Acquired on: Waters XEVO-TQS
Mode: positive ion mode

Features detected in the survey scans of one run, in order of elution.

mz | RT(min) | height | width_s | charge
759.467 | 0.42 | 7.3e6 | 22 | -
123.939 | 0.74 | 1.6e7 | 25 | -
750.954 | 0.84 | 1.3e7 | 16 | -
750.698 | 0.84 | 1.3e7 | 16 | -
751.210 | 0.84 | 1.2e7 | 16 | -
750.890 | 0.90 | 1.5e7 | 16 | -
751.146 | 0.90 | 1.4e7 | 16 | -
751.018 | 0.90 | 1.4e7 | 16 | -
751.082 | 0.90 | 1.4e7 | 16 | -
750.826 | 0.90 | 1.3e7 | 28 | -
759.659 | 0.90 | 9.6e6 | 47 | -
570.515 | 0.95 | 1.7e7 | 92 | -
758.635 | 0.95 | 1.7e7 | 25 | -
570.451 | 0.95 | 1.6e7 | 95 | -
686.307 | 0.95 | 1.6e7 | 47 | -
759.723 | 0.95 | 1.5e7 | 28 | -
686.371 | 0.95 | 1.5e7 | 28 | -
759.211 | 0.95 | 1.5e7 | 16 | -
759.467 | 0.95 | 1.5e7 | 19 | -
759.147 | 0.95 | 1.5e7 | 32 | -
759.851 | 0.95 | 1.4e7 | 60 | -
759.339 | 0.95 | 1.4e7 | 70 | -
760.107 | 0.95 | 1.4e7 | 13 | -
759.403 | 0.95 | 1.4e7 | 38 | -
760.171 | 0.95 | 1.3e7 | 16 | -
759.787 | 0.95 | 1.3e7 | 13 | -
832.434 | 0.95 | 1.3e7 | 19 | -
759.531 | 0.95 | 1.2e7 | 28 | -
570.003 | 0.95 | 1.2e7 | 95 | -
759.979 | 0.95 | 1.2e7 | 38 | -
460.159 | 1.00 | 1.7e7 | 95 | -
570.259 | 1.00 | 1.7e7 | 95 | -
516.682 | 1.00 | 1.6e7 | 89 | -
460.543 | 1.00 | 1.6e7 | 92 | -
487.941 | 1.00 | 1.5e7 | 92 | -
488.005 | 1.00 | 1.5e7 | 89 | -
488.197 | 1.00 | 1.4e7 | 89 | -
570.707 | 1.00 | 1.4e7 | 92 | -
488.261 | 1.00 | 1.3e7 | 92 | -
485.700 | 1.00 | 1.3e7 | 79 | -
202.558 | 1.05 | 1.6e7 | 19 | -
460.415 | 1.05 | 1.6e7 | 95 | -
326.177 | 1.05 | 1.3e7 | 221 | -
326.241 | 1.05 | 1.3e7 | 228 | -
268.050 | 1.11 | 1.4e7 | 85 | -
326.561 | 1.11 | 1.2e7 | 89 | -
488.133 | 1.11 | 1.2e7 | 92 | -
460.672 | 1.11 | 1.1e7 | 92 | -
303.644 | 1.16 | 1.3e7 | 82 | -
686.755 | 1.16 | 7.1e6 | 25 | -
488.069 | 1.21 | 1.3e7 | 92 | -
267.986 | 1.27 | 1.3e7 | 92 | -
240.586 | 1.27 | 1.1e7 | 85 | -
402.099 | 1.32 | 1.5e7 | 92 | -
387.760 | 1.32 | 1.1e7 | 89 | -
430.457 | 1.32 | 8.9e6 | 54 | -
157.935 | 1.32 | 8.6e6 | 32 | -
363.307 | 1.32 | 7.8e6 | 28 | -
460.223 | 1.37 | 1.7e7 | 89 | -
326.433 | 1.37 | 1.6e7 | 177 | -
460.480 | 1.37 | 1.6e7 | 92 | -
570.579 | 1.37 | 1.4e7 | 95 | -
326.369 | 1.37 | 1.3e7 | 221 | -
535.885 | 1.37 | 9.4e6 | 44 | -
571.219 | 1.37 | 7.9e6 | 51 | -
239.818 | 1.42 | 1.6e7 | 218 | -
570.387 | 1.42 | 1.6e7 | 95 | -
460.095 | 1.42 | 1.6e7 | 92 | -
326.305 | 1.42 | 1.4e7 | 187 | -
268.306 | 1.42 | 1.4e7 | 225 | -
488.325 | 1.42 | 1.3e7 | 89 | -
542.542 | 1.42 | 9.1e6 | 73 | -
331.555 | 1.42 | 9.0e6 | 28 | -
388.976 | 1.42 | 8.6e6 | 63 | -
542.670 | 1.42 | 8.3e6 | 47 | -
157.807 | 1.42 | 8.0e6 | 41 | -
402.291 | 1.48 | 1.4e7 | 95 | -
570.067 | 1.48 | 1.3e7 | 95 | -
326.049 | 1.48 | 1.2e7 | 89 | -
388.720 | 1.48 | 1.1e7 | 89 | -
181.303 | 1.48 | 9.0e6 | 25 | -
158.191 | 1.48 | 8.1e6 | 22 | -
516.618 | 1.53 | 1.7e7 | 95 | -
570.131 | 1.53 | 1.5e7 | 98 | -
362.794 | 1.53 | 1.2e7 | 82 | -
326.626 | 1.53 | 1.1e7 | 92 | -
542.286 | 1.53 | 1.0e7 | 73 | -
542.606 | 1.53 | 9.0e6 | 70 | -
363.242 | 1.53 | 8.9e6 | 60 | -
389.361 | 1.53 | 8.5e6 | 82 | -
334.884 | 1.53 | 8.5e6 | 73 | -
402.676 | 1.53 | 8.3e6 | 76 | -
180.599 | 1.53 | 7.7e6 | 25 | -
612.185 | 1.53 | 7.6e6 | 35 | -
240.522 | 1.58 | 1.7e7 | 95 | -
402.227 | 1.58 | 1.6e7 | 89 | -
460.608 | 1.58 | 1.5e7 | 95 | -
402.483 | 1.58 | 1.4e7 | 92 | -
402.548 | 1.58 | 1.2e7 | 89 | -
267.858 | 1.58 | 1.0e7 | 92 | -
267.794 | 1.58 | 1.0e7 | 104 | -
362.858 | 1.58 | 9.9e6 | 149 | -
389.425 | 1.58 | 9.3e6 | 101 | -
363.114 | 1.58 | 8.4e6 | 41 | -
91.031 | 1.58 | 7.1e6 | 38 | -
408.181 | 1.58 | 6.8e6 | 28 | -
388.656 | 1.63 | 1.6e7 | 92 | -
570.643 | 1.63 | 1.4e7 | 92 | -
402.611 | 1.63 | 1.1e7 | 89 | -
389.233 | 1.63 | 9.5e6 | 82 | -
760.107 | 1.63 | 7.6e6 | 44 | -
571.411 | 1.63 | 7.5e6 | 60 | -
335.268 | 1.63 | 7.5e6 | 63 | -
759.531 | 1.63 | 7.3e6 | 13 | -
570.323 | 1.69 | 1.5e7 | 95 | -
268.114 | 1.69 | 1.3e7 | 92 | -
457.663 | 1.69 | 1.1e7 | 92 | -
430.393 | 1.69 | 8.4e6 | 44 | -
686.819 | 1.69 | 7.9e6 | 22 | -
571.027 | 1.69 | 7.7e6 | 35 | -
430.137 | 1.69 | 7.5e6 | 54 | -
759.467 | 1.69 | 7.0e6 | 25 | -
686.947 | 1.69 | 6.8e6 | 35 | -
268.178 | 1.74 | 1.5e7 | 225 | -
570.195 | 1.74 | 1.5e7 | 95 | -
542.350 | 1.74 | 1.1e7 | 76 | -
542.158 | 1.74 | 9.2e6 | 73 | -
335.332 | 1.74 | 9.1e6 | 82 | -
362.922 | 1.74 | 8.7e6 | 79 | -
570.963 | 1.74 | 8.2e6 | 63 | -
326.113 | 1.79 | 1.3e7 | 95 | -
335.012 | 1.79 | 8.2e6 | 41 | -
513.673 | 1.79 | 8.0e6 | 47 | -
408.053 | 1.79 | 7.5e6 | 57 | -
335.076 | 1.79 | 6.5e6 | 66 | -
460.352 | 1.85 | 1.7e7 | 89 | -
389.040 | 1.85 | 8.4e6 | 85 | -
362.986 | 1.90 | 7.8e6 | 22 | -
387.824 | 1.95 | 1.7e7 | 92 | -
268.626 | 1.95 | 8.3e6 | 54 | -
325.921 | 2.00 | 1.1e7 | 89 | -
534.413 | 2.16 | 1.0e7 | 38 | -
622.426 | 2.16 | 9.7e6 | 19 | -
666.080 | 2.16 | 9.1e6 | 16 | -
577.940 | 2.16 | 8.8e6 | 25 | -
710.374 | 2.16 | 8.4e6 | 44 | -
665.760 | 2.16 | 7.7e6 | 16 | -
622.042 | 2.16 | 7.5e6 | 32 | -
577.748 | 2.16 | 7.4e6 | 16 | -
666.400 | 2.16 | 7.1e6 | 22 | -
533.965 | 2.21 | 1.1e7 | 41 | -
710.118 | 2.21 | 1.1e7 | 63 | -
621.978 | 2.21 | 1.0e7 | 32 | -
709.798 | 2.21 | 1.0e7 | 25 | -
709.862 | 2.21 | 1.0e7 | 60 | -
710.310 | 2.21 | 1.0e7 | 44 | -
490.309 | 2.21 | 9.9e6 | 32 | -
666.272 | 2.21 | 9.8e6 | 35 | -
709.925 | 2.21 | 9.7e6 | 41 | -
622.298 | 2.21 | 9.5e6 | 32 | -
665.952 | 2.21 | 9.2e6 | 32 | -
578.324 | 2.21 | 9.2e6 | 19 | -
622.170 | 2.21 | 9.1e6 | 25 | -
534.221 | 2.21 | 8.9e6 | 44 | -
401.779 | 2.21 | 8.4e6 | 82 | -
621.914 | 2.21 | 8.3e6 | 13 | -
621.850 | 2.21 | 8.2e6 | 22 | -
533.837 | 2.21 | 8.1e6 | 41 | -
666.144 | 2.21 | 8.0e6 | 32 | -
490.437 | 2.21 | 7.9e6 | 28 | -
666.016 | 2.21 | 7.6e6 | 13 | -
578.516 | 2.21 | 7.6e6 | 22 | -
622.234 | 2.27 | 1.1e7 | 16 | -
710.182 | 2.27 | 1.1e7 | 32 | -
709.733 | 2.27 | 8.3e6 | 22 | -
489.925 | 2.27 | 8.0e6 | 22 | -
489.989 | 2.27 | 8.0e6 | 28 | -
666.208 | 2.27 | 7.7e6 | 22 | -
760.491 | 2.32 | 1.0e7 | 22 | -
683.426 | 2.32 | 8.6e6 | 66 | -
686.307 | 2.32 | 8.5e6 | 22 | -
686.371 | 2.32 | 7.5e6 | 28 | -
759.787 | 2.37 | 1.5e7 | 111 | -
760.299 | 2.37 | 1.3e7 | 98 | -
686.243 | 2.37 | 9.9e6 | 41 | -
331.555 | 2.37 | 9.0e6 | 47 | -
760.555 | 2.37 | 8.5e6 | 16 | -
118.113 | 2.58 | 1.4e7 | 63 | -
118.305 | 2.58 | 1.3e7 | 47 | -
118.241 | 2.58 | 1.2e7 | 85 | -
118.177 | 2.58 | 1.2e7 | 60 | -
117.793 | 2.58 | 8.7e6 | 32 | -
758.763 | 2.69 | 1.8e7 | 114 | -
757.483 | 2.69 | 1.7e7 | 76 | -
759.851 | 2.69 | 1.7e7 | 104 | -
758.507 | 2.69 | 1.7e7 | 76 | -
759.915 | 2.69 | 1.5e7 | 79 | -
759.275 | 2.69 | 1.5e7 | 104 | -
759.723 | 2.69 | 1.5e7 | 76 | -
759.979 | 2.69 | 1.4e7 | 76 | -
